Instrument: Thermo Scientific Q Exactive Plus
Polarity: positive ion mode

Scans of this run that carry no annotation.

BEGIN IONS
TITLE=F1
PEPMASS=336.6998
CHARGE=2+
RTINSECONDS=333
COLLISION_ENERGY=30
69.0355 6
70.0656 63
84.0809 16
86.0966 51
88.0393 12
129.1020 26
141.1022 9
183.1134 6
201.1232 100
216.1343 9
229.1207 15
229.1547 80
230.1577 7
444.2815 29
END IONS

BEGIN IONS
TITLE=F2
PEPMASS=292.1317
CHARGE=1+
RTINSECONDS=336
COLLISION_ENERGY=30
70.0657 6
77.0531 3
84.0809 5
86.0967 3
101.0598 3
123.0531 8
151.0475 4
152.0320 5
225.9183 4
242.0891 3
275.1047 9
292.1314 100
END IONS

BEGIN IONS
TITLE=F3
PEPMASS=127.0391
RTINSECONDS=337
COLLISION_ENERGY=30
50.8219 84
67.7751 77
92.3306 71
93.6811 65
93.8860 65
97.4247 100
98.8385 68
104.0041 83
END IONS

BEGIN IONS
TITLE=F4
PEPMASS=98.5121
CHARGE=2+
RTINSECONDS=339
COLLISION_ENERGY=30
55.0548 14
57.9353 16
68.4722 20
68.4760 10
70.0655 9
72.9376 16
79.0546 24
81.0701 100
87.0042 20
88.0043 12
97.0094 14
98.5122 9
113.9636 20
131.9743 12
END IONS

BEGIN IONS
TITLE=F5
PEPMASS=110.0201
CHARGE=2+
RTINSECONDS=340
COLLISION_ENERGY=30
70.5969 89
76.5417 94
80.7719 87
91.5807 86
139.7395 90
154.9140 100
END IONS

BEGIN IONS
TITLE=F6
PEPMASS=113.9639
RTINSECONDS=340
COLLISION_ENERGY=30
53.5773 76
87.7937 84
87.8065 93
96.7716 100
END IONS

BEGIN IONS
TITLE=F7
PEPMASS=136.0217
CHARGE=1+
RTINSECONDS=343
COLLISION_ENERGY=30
58.8291 54
65.7560 61
66.0158 51
69.6022 57
93.9717 49
97.4275 53
106.5549 54
122.7259 55
136.0217 100
END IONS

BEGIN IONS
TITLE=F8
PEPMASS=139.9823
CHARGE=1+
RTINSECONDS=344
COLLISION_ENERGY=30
50.8969 16
68.4854 18
68.6810 68
77.8473 17
96.6490 21
97.4257 38
108.6619 22
116.9657 100
127.6463 18
139.9821 37
END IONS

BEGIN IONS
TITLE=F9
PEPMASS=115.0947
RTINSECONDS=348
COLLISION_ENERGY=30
55.2154 98
80.4100 97
80.9877 100
90.0803 93
90.8433 96
96.0947 96
97.4272 99
END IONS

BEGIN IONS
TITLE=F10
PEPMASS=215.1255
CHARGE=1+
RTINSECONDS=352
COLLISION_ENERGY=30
70.0657 8
84.0695 3
86.0964 6
108.9795 4
145.1331 5
152.1083 3
215.1256 100
END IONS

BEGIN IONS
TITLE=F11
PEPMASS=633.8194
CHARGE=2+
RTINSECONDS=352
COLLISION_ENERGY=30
110.0713 18
159.0766 11
187.0715 15
187.1077 100
288.1556 6
300.1548 9
371.1912 6
615.8047 4
633.8208 6
896.4399 5
967.4783 9
1062.5156 10
1080.5334 26
1081.5228 9
END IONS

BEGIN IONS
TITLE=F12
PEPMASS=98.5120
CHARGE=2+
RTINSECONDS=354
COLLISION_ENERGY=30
55.0549 15
57.9354 15
63.6117 7
68.9627 13
68.9663 12
70.0657 15
71.0497 8
72.9377 14
79.0545 22
81.0701 100
87.0041 23
97.0099 11
113.9636 18
131.9743 16
END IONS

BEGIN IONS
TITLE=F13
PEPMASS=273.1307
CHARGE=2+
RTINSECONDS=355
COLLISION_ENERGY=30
60.0814 9
60.2044 3
84.0813 5
86.0965 100
87.0996 5
90.0548 3
127.0325 11
186.1059 51
187.1090 3
203.0812 9
230.0960 18
273.1290 8
388.1802 9
432.1714 3
END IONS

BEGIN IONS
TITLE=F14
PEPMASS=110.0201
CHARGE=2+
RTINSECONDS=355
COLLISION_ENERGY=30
53.1590 26
60.7691 27
60.9603 20
68.5964 100
69.0498 25
74.0174 21
74.7789 24
87.3159 22
89.6662 22
97.4232 39
143.3251 24
144.0211 24
168.5756 23
END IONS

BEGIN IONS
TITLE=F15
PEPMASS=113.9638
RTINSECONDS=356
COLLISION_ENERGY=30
57.9564 84
58.0806 92
59.9401 99
60.9636 79
63.0464 86
66.0854 90
70.9216 94
91.0243 84
94.8552 100
95.1281 83
97.1167 86
98.9056 82
101.0094 100
110.0687 96
END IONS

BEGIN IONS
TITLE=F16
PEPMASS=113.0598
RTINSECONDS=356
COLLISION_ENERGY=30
53.4347 96
78.7351 100
84.0237 100
92.7622 91
95.1788 92
97.4273 90
END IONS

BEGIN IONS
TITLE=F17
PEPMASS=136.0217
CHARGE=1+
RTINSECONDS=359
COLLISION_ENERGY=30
51.2661 25
51.7780 25
58.3812 25
68.8809 89
97.4268 31
105.5277 28
124.9521 27
136.0215 100
END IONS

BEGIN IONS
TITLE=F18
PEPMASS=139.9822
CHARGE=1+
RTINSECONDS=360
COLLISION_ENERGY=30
51.0591 31
55.0400 27
116.9661 100
139.9822 66
END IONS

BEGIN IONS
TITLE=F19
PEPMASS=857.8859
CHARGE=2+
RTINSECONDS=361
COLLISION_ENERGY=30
126.0549 94
138.0548 37
159.0921 39
159.1129 32
187.1079 24
191.1025 74
204.0867 100
740.3368 16
784.8562 17
1175.5342 19
1176.5383 16
1365.6322 26
1366.6157 27
1378.5776 17
END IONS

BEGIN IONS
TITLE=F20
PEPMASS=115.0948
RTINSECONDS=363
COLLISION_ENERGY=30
61.1882 81
62.4416 94
63.8745 81
93.5660 83
97.4281 100
END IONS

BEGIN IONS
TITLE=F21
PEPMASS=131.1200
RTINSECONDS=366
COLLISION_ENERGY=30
67.9244 100
77.4539 11
97.4267 43
END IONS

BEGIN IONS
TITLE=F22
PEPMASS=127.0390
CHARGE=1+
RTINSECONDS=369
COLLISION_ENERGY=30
53.2301 77
69.9877 100
72.4340 75
90.5085 77
95.3458 75
121.2023 82
123.4683 71
END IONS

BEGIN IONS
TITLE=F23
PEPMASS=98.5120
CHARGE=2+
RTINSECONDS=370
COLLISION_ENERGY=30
53.0393 9
55.0547 17
68.6064 11
68.6104 17
70.0656 9
71.0496 9
72.9375 8
79.0544 23
81.0700 100
87.0042 34
88.0044 9
97.0097 8
113.9637 18
131.9743 11
END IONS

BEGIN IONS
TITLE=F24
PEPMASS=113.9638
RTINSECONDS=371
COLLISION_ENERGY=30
53.9121 86
58.1706 86
64.1755 100
84.6258 80
END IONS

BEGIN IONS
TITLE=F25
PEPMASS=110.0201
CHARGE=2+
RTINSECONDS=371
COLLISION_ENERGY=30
56.2518 18
68.0402 100
78.2566 15
81.8457 16
97.4217 28
97.4280 37
143.5840 16
END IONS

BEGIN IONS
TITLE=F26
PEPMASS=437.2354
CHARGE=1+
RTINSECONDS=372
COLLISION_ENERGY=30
70.0655 1
116.0704 1
437.2356 100
END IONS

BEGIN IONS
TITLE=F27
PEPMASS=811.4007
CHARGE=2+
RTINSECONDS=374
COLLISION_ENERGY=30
121.0285 34
126.0550 50
138.0548 24
144.0657 24
167.0339 26
186.0762 31
204.0869 80
215.1396 30
274.0922 100
292.1031 41
965.5674 99
966.5662 51
1168.6467 28
1330.6959 30
END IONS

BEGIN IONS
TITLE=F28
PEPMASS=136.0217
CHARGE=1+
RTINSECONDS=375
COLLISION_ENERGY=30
50.3492 46
69.3227 55
69.3261 100
76.6665 41
89.2665 45
92.3159 46
95.0320 48
97.4267 72
115.1966 42
124.7103 42
133.7874 40
136.0218 92
END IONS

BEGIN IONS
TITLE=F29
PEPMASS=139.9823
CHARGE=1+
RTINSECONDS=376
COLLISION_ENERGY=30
70.6072 36
116.9660 100
132.4961 35
139.9820 85
END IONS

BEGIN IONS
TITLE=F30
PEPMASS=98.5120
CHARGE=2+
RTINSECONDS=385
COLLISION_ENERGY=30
55.0549 15
57.9355 16
70.0144 11
70.0658 15
71.0495 9
72.9377 12
79.0545 34
81.0700 100
87.0040 35
97.0097 11
113.9637 24
116.9727 10
131.9743 19
149.6531 7
END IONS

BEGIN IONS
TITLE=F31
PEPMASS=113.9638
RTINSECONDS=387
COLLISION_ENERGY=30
58.4322 100
63.7988 98
79.1475 86
81.1729 95
82.3081 97
105.5707 93
END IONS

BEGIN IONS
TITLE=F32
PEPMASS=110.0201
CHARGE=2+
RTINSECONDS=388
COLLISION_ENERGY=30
53.3216 93
59.6439 86
65.0306 80
74.5977 83
127.5396 100
143.6758 97
177.0485 86
END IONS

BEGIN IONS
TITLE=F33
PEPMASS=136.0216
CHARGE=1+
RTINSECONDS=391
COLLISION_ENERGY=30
51.5176 36
52.0851 40
65.5691 34
72.2514 30
109.7550 36
136.0217 100
END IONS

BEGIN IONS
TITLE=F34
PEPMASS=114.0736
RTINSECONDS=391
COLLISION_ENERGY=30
52.1427 87
57.8013 80
82.0115 100
90.1864 82
90.4926 87
END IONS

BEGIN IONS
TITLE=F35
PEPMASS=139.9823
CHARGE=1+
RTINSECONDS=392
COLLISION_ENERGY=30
60.7598 35
62.7723 34
65.5259 41
68.6169 89
68.6206 67
90.5474 44
97.4269 69
116.9661 82
139.9822 100
END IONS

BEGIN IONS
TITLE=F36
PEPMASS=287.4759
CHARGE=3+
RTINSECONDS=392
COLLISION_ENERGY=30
68.1829 6
68.1870 11
69.0704 4
70.0655 4
84.0807 4
86.0966 100
87.0998 4
97.4262 8
157.0763 23
158.0807 4
203.0814 72
204.0850 10
316.1648 5
501.2638 6
END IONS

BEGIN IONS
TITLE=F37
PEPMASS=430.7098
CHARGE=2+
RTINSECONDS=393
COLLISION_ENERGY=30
70.0656 8
86.0966 100
87.0443 6
89.0597 4
103.0387 5
116.0709 9
157.0764 13
203.0815 43
316.1665 18
329.1066 8
421.7053 5
430.7104 18
501.2649 8
771.9556 5
END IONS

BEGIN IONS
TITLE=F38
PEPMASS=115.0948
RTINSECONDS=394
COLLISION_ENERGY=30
70.8197 100
88.6238 80
97.3846 84
97.4240 90
END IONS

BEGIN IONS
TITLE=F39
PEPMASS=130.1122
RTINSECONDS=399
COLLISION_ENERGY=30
68.5179 50
68.5219 100
97.4221 37
97.4273 52
116.9803 34
END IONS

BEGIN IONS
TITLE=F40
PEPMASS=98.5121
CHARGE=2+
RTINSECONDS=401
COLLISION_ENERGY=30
55.0550 11
57.0341 7
57.9354 13
69.9884 12
70.0655 9
71.0497 7
72.9375 15
79.0546 24
81.0701 100
87.0041 32
96.5102 7
113.9638 15
115.9640 8
131.9743 16
END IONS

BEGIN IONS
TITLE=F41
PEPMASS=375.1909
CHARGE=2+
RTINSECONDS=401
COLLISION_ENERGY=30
70.0656 17
84.0809 68
116.0709 33
130.0863 21
180.1014 13
252.1376 17
297.1583 14
312.1599 21
315.1708 100
316.1722 11
339.1696 25
357.1822 11
375.1917 73
447.2246 16
END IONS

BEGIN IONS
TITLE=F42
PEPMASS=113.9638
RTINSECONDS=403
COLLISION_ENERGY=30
51.6595 53
52.7600 65
54.4854 60
64.0471 57
69.5528 59
69.5560 100
101.9683 64
END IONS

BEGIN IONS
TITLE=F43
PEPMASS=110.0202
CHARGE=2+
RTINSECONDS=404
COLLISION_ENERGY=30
50.3521 79
59.8695 76
74.3526 87
78.4416 78
79.2419 76
85.2042 85
108.3676 91
167.5428 100
189.9482 82
END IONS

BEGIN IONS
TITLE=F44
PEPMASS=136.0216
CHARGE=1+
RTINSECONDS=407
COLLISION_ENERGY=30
69.7721 21
72.6696 20
88.7600 20
97.4236 100
136.0215 68
END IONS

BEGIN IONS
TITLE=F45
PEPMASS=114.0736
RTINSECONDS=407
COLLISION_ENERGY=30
90.5196 87
99.5391 100
END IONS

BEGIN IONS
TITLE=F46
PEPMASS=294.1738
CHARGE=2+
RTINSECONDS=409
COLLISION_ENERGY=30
70.0078 11
70.0655 10
72.0812 100
84.0444 24
84.0809 11
86.0966 54
87.0442 15
97.4247 8
101.0710 45
118.0862 32
183.1125 15
201.1231 14
211.1070 10
339.1642 17
END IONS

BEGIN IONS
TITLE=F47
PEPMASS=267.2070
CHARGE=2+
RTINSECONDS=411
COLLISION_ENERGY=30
68.1454 11
84.0809 100
85.0843 6
97.4270 6
130.0860 17
190.1587 8
235.6899 12
244.6974 5
267.2068 11
275.2489 7
341.2949 7
359.3052 8
404.3267 41
405.3298 9
END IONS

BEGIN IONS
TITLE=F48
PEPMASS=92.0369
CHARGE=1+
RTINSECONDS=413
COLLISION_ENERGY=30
52.0188 33
68.1861 100
71.7407 18
72.7873 20
72.8327 18
89.0020 64
END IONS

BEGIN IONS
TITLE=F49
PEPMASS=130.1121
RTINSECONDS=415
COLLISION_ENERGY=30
55.8081 28
68.5227 100
97.4245 73
END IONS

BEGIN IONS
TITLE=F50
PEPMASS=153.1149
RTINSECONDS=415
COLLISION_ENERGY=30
69.0704 1
79.0546 1
93.0700 4
97.0649 3
101.0730 9
107.0856 2
108.0809 1
111.0443 1
111.0803 5
115.0886 2
130.1121 100
135.1168 1
139.1174 8
END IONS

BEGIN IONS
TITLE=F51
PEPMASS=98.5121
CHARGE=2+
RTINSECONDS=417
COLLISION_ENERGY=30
55.0548 19
56.9427 7
57.9354 11
69.9915 10
70.0656 16
72.9375 23
79.0546 26
81.0702 100
87.0042 28
97.0094 10
98.5124 8
113.9635 20
125.5150 8
131.9743 19
END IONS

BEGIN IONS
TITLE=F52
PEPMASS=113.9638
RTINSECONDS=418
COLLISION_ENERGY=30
51.8504 42
57.4569 45
59.9315 42
65.3907 44
68.6696 76
68.6732 100
70.7340 48
82.6514 50
97.4218 48
97.4268 83
END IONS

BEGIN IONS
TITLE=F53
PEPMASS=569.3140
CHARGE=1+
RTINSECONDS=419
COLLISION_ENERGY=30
70.0656 1
103.9641 1
227.1565 1
569.3143 100
END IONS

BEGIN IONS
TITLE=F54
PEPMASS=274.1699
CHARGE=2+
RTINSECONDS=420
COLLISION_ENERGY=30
58.0419 8
67.8091 50
73.0289 41
80.0546 12
86.0966 8
87.0443 7
89.0598 100
97.4233 23
102.0674 9
124.0812 8
133.0857 28
158.9449 6
164.1045 7
177.1128 8
END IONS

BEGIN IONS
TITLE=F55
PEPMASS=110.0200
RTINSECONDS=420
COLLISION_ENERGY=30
97.4226 100
END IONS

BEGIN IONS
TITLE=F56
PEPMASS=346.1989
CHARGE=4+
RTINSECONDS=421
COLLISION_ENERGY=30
97.4218 36
97.4283 38
115.7786 21
120.0809 42
129.1022 100
130.7756 22
154.1227 22
180.1021 37
276.1710 23
301.1548 28
519.3309 61
580.4277 24
772.3870 25
917.1420 22
END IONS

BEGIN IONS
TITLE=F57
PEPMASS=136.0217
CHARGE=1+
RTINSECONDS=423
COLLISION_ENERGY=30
94.8878 36
109.1195 36
110.9088 31
136.0217 100
END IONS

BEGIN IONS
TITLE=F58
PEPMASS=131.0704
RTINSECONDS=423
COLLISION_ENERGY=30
55.8091 100
END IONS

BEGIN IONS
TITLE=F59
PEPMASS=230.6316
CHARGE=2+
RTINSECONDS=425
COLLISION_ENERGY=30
57.0342 9
70.0657 74
110.0716 19
116.0709 100
136.1124 12
137.0892 9
164.1071 32
208.6185 43
209.1207 11
235.1185 9
253.1279 8
273.1714 53
274.1746 9
301.1664 25
END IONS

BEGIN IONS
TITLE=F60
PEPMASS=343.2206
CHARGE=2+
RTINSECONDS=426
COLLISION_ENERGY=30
69.3902 8
70.0657 10
73.0290 10
80.0547 11
86.0966 23
87.0442 100
89.0599 61
116.0706 8
131.0703 9
133.0859 37
177.1122 13
185.1653 8
213.1604 8
257.0124 11
END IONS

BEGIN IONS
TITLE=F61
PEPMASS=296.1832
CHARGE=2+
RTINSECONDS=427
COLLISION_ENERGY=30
59.0498 8
68.5669 15
73.0289 26
80.0548 20
87.0443 13
89.0598 100
97.4267 7
102.0677 11
107.0706 5
124.0809 8
133.0859 54
177.1124 16
250.0655 7
403.1611 5
END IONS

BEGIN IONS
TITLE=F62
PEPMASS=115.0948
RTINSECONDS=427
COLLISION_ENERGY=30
51.3703 25
52.3596 24
58.1057 29
61.9282 24
68.4192 100
70.0478 22
92.5135 22
94.2333 27
97.4213 32
97.4268 46
101.1905 22
101.3865 32
END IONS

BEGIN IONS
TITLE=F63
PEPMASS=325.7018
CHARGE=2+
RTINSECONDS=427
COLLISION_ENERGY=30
59.0498 11
73.0289 13
80.0548 4
84.0808 4
87.0442 100
89.0598 60
98.9842 23
101.0600 5
113.0597 5
130.0857 5
131.0703 6
133.0860 39
174.9919 6
177.1119 10
END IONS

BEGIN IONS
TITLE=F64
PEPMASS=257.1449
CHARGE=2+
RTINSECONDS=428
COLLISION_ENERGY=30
58.2507 4
74.0112 4
84.0386 4
84.0810 4
86.0967 14
96.0808 11
124.0757 100
125.0794 4
148.0869 7
225.6283 10
327.1804 41
373.1870 5
390.2134 26
430.4995 4
END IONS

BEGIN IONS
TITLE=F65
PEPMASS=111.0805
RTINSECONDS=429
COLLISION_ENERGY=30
51.9593 18
56.5350 18
61.4472 19
83.1565 17
97.4252 100
END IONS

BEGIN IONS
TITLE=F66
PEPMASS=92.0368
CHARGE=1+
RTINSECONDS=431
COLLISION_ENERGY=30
80.3775 29
89.0020 100
END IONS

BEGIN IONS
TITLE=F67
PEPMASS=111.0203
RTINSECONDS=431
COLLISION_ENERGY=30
70.5987 100
79.2551 74
81.1982 96
83.4891 96
91.9524 85
END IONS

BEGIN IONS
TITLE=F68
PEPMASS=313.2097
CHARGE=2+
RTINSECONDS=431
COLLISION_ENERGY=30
73.0288 14
80.0547 15
87.0440 6
89.0597 100
102.0675 11
120.0808 10
124.0811 5
133.0858 57
155.0989 6
177.1120 22
199.1250 9
221.1385 9
296.1831 19
415.2534 6
END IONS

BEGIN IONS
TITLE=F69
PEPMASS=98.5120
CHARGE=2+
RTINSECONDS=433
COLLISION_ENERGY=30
53.0392 8
55.0549 19
57.9354 14
69.9902 13
70.0656 14
72.9375 11
79.0544 31
81.0702 100
87.0040 36
88.0045 7
97.0095 11
98.5121 9
113.9636 22
131.9746 15
END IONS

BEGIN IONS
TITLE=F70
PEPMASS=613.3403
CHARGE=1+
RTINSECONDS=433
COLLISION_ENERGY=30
70.0657 1
71.0126 1
89.0597 1
522.9944 1
584.4686 1
607.1137 1
613.3406 100
END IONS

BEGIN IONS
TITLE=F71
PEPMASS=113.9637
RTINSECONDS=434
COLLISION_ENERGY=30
54.8609 21
68.3483 100
75.3503 18
89.3868 20
97.4253 63
108.8667 19
111.4260 24
END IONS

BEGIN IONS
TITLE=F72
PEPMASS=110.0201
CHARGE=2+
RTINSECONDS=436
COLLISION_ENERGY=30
59.0973 12
64.8066 16
67.9658 100
97.4274 28
137.1863 14
159.1072 14
166.1621 13
169.2376 13
193.1328 13
212.5218 14
218.0443 13
END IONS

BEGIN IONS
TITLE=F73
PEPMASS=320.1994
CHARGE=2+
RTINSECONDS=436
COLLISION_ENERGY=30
59.0497 10
73.0291 7
84.0811 7
87.0441 35
89.0597 100
103.0390 31
103.0755 9
133.0861 45
147.0654 7
177.1118 21
184.1022 8
228.1280 9
303.1723 22
310.6423 7
END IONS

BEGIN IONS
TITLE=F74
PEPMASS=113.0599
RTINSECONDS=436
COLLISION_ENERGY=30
70.1759 100
END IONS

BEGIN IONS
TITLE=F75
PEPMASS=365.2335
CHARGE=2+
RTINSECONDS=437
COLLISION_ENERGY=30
68.3791 13
73.0289 10
80.0550 7
87.0442 100
89.0598 68
97.4228 5
113.0599 6
131.0702 12
133.0860 32
177.1121 17
221.1392 9
226.1526 5
347.7149 16
348.2172 6
END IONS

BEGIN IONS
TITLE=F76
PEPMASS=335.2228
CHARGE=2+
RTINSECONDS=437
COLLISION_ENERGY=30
73.0291 12
80.0550 12
87.0443 10
89.0598 100
102.0678 13
120.0809 7
133.0860 61
155.0986 7
177.1128 28
199.1257 13
221.1386 9
318.1961 35
318.6985 9
503.3062 6
END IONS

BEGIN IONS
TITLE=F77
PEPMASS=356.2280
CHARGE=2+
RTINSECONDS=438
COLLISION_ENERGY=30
59.0497 5
67.9863 5
67.9903 3
73.0289 6
87.0441 100
89.0597 21
97.4239 4
101.0598 12
103.0389 5
131.0701 5
133.0858 12
177.1116 3
219.1223 3
339.2012 20
END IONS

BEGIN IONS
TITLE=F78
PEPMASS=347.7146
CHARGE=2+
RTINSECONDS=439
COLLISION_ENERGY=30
73.0288 12
80.0549 8
87.0441 100
88.0476 6
89.0597 71
102.0676 5
113.0592 5
131.0701 7
133.0859 36
177.1117 11
180.1020 18
181.1057 7
221.1385 6
302.1590 16
END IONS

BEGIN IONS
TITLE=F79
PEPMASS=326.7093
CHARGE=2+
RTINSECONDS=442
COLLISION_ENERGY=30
58.0419 5
73.0289 17
80.0547 14
87.0441 7
89.0598 100
98.9841 10
102.0675 13
124.0806 7
133.0859 54
155.0990 9
177.1121 25
199.1252 8
221.1384 8
318.1964 5
END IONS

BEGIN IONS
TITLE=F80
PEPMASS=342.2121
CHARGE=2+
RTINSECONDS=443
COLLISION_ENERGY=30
59.0498 46
84.0811 12
87.0442 61
89.0599 100
103.0391 48
103.0753 15
109.0578 15
131.0705 19
133.0858 79
177.1125 19
316.1814 51
316.6828 13
325.1846 18
325.2234 31
END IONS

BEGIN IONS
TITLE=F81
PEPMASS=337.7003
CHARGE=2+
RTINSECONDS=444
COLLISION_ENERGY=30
87.0442 21
89.0597 100
133.0858 43
144.0774 11
166.0897 22
177.1122 17
188.1031 13
329.1875 15
437.2357 22
481.2621 39
525.2867 53
526.2894 10
569.3129 14
657.3654 12
END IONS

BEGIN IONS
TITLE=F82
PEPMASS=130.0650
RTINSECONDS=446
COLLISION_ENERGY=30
54.7611 39
68.5677 100
68.5717 73
88.6846 27
89.8672 31
97.4215 49
97.4268 51
END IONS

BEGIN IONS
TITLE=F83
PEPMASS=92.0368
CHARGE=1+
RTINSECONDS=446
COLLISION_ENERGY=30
52.0188 79
53.9865 45
89.0021 100
END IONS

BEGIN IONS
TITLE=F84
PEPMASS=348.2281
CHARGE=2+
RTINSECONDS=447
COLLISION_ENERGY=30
67.9313 11
73.0287 6
80.0549 3
87.0441 21
89.0598 38
97.4220 4
124.0754 15
133.0857 21
177.1120 11
180.1018 100
199.1252 4
221.1385 4
303.1703 67
304.1729 4
END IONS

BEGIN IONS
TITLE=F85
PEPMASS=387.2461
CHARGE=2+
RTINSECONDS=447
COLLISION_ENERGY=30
59.0497 5
68.4217 6
73.0288 7
87.0441 100
89.0597 69
102.0676 5
131.0703 9
133.0859 36
175.0954 5
177.1123 11
221.1382 6
228.6438 6
369.7271 18
370.2311 8
END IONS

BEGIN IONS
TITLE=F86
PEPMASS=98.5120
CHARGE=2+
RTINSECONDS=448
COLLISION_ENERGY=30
55.0548 15
57.9354 21
70.0656 19
71.0496 11
72.9375 24
73.3879 9
79.0546 23
81.0702 100
87.0041 31
98.5122 10
113.9636 29
115.9643 9
116.9732 9
131.9741 15
END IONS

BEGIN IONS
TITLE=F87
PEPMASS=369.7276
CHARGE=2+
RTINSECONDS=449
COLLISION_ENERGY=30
59.0498 8
68.2626 9
73.0290 9
80.0547 4
87.0441 100
89.0597 63
101.0598 6
131.0702 9
133.0859 30
175.0959 6
177.1121 15
199.1251 4
221.1381 5
325.1529 5
END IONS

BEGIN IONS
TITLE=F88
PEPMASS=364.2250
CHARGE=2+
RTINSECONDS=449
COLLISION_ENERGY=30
73.0288 16
87.0441 68
89.0597 100
102.0674 21
103.0389 75
103.0751 14
132.0112 40
133.0857 63
177.1126 26
221.1377 23
302.1419 88
338.1945 31
346.1683 49
347.2027 20
END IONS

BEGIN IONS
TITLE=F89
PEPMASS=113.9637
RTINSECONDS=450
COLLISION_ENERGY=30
68.3568 100
74.6590 18
75.3450 20
81.1104 16
97.4227 38
97.4282 25
102.9558 19
END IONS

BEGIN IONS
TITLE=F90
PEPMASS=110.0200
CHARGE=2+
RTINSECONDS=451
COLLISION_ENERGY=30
50.0032 27
51.4378 24
56.8502 23
57.7347 25
68.2144 64
68.2184 100
88.9123 27
97.4216 49
97.4269 64
139.8569 25
139.9388 24
153.0830 27
174.1261 29
181.5022 27
END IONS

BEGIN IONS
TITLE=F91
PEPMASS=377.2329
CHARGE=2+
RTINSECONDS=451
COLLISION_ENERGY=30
69.0340 22
73.0290 8
87.0442 38
89.0597 100
99.0441 12
111.0441 9
133.0859 41
155.0697 8
177.1121 12
219.1227 10
241.1358 10
263.1485 10
360.2066 59
360.7085 23
END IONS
